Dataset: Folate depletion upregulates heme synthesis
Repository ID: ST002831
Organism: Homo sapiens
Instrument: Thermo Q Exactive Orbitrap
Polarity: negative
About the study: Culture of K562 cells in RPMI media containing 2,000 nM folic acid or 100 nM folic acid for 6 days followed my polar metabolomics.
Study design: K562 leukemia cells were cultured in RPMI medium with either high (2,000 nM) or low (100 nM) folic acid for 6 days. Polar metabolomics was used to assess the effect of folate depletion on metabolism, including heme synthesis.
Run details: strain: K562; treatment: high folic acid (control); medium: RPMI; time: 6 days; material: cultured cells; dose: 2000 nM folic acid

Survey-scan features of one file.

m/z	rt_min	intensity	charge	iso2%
126.019	4.44	2.7e6	-	-
422.094	4.44	2.4e6	1	4
218.103	4.47	2.8e7	1	1
133.014	4.47	8.0e6	1	-
216.051	4.47	2.0e6	1	-
275.021	4.49	5.6e6	1	2
274.025	4.49	1.3e6	-	-
360.111	4.49	1.2e6	1	-
243.081	4.51	4.7e6	1	5
158.046	4.51	4.0e6	1	-
308.992	4.51	3.4e6	1	5
142.014	4.51	2.5e6	-	-
145.014	4.51	2.4e6	1	-
221.066	4.51	2.2e6	1	-
425.003	4.51	2.0e6	1	-
289.037	4.51	1.9e6	1	-
198.041	4.51	1.5e6	-	-
386.969	4.51	8.9e5	-	-
147.030	4.55	6.0e6	1	-
335.062	4.55	4.4e6	1	3
71.014	4.55	1.7e6	-	-
115.004	4.55	1.7e6	-	-
390.068	4.55	1.6e6	1	14
117.019	4.55	1.6e6	-	-
190.035	4.55	1.3e6	-	-
87.009	4.55	1.2e6	-	-
275.040	4.55	9.3e5	1	9
300.072	4.56	3.2e6	1	2
221.030	4.58	9.3e5	-	-
186.041	4.62	2.7e8	1	1
129.019	4.62	1.9e6	1	-
395.071	4.64	2.7e6	1	4
327.036	4.65	2.3e7	1	2
187.024	4.65	1.0e7	1	-
157.014	4.65	9.0e6	1	1
204.051	4.65	4.7e6	1	-
142.014	4.65	3.7e6	1	-
250.057	4.65	2.2e6	1	3
172.025	4.65	1.7e6	1	-
384.057	4.69	3.0e6	1	4
186.033	4.69	1.5e6	-	-
218.030	4.69	1.0e6	-	-
214.036	4.76	2.5e7	1	1
170.046	4.76	3.8e6	1	-
164.072	4.80	1.6e7	1	-
200.020	4.80	8.2e6	1	-
277.020	4.80	9.8e5	-	-
137.036	4.83	2.4e6	1	-
174.099	4.83	1.3e6	-	-
181.050	4.90	1.6e6	1	-
173.009	4.94	1.9e6	-	-
319.067	4.94	1.4e6	1	3
244.046	4.98	3.4e6	1	2
213.040	5.05	2.2e7	1	1
181.014	5.05	9.3e6	1	1
202.036	5.05	8.0e6	1	-
130.051	5.05	5.6e6	1	-
98.025	5.05	3.3e6	1	-
239.067	5.05	2.0e6	1	-
229.035	5.05	1.8e6	-	-
360.057	5.07	3.3e6	1	-
211.025	5.08	8.6e6	1	2
94.981	5.08	3.6e6	-	-
327.036	5.08	3.3e6	-	-
169.014	5.08	1.5e6	1	-
210.041	5.08	9.4e5	-	-
385.041	5.08	9.4e5	1	-
316.067	5.12	1.6e6	1	-
123.020	5.12	9.4e5	-	-
355.031	5.16	2.8e6	1	3
315.083	5.16	1.7e6	1	3
89.024	5.27	2.8e6	-	-
250.057	5.30	2.1e6	1	2
243.051	5.30	2.1e6	1	-
171.077	5.30	1.9e6	1	-
293.051	5.30	8.7e5	-	-
246.062	5.34	1.1e6	-	-
129.019	5.37	1.2e6	1	-
147.030	5.41	3.6e6	1	-
191.020	5.41	1.1e6	-	-
130.087	5.45	4.3e7	1	-
141.007	5.45	1.3e6	-	-
137.104	5.45	1.1e6	-	-
89.024	5.52	1.5e7	1	1
327.036	5.55	1.6e6	1	3
96.009	5.55	1.0e6	-	-
200.020	5.63	7.8e7	1	-
156.030	5.63	2.8e7	1	-
401.047	5.63	1.2e7	1	4
124.004	5.63	8.6e6	1	-
141.007	5.63	1.4e6	1	-
167.994	5.63	1.2e6	-	-
433.073	5.63	9.6e5	1	6
202.024	5.70	8.9e5	1	-
423.029	5.73	1.8e6	1	4
187.042	5.73	1.2e6	-	-
130.087	5.88	2.6e7	1	-
243.014	5.88	1.1e6	1	-
229.083	6.17	1.4e6	1	-
203.082	6.20	2.9e6	1	-
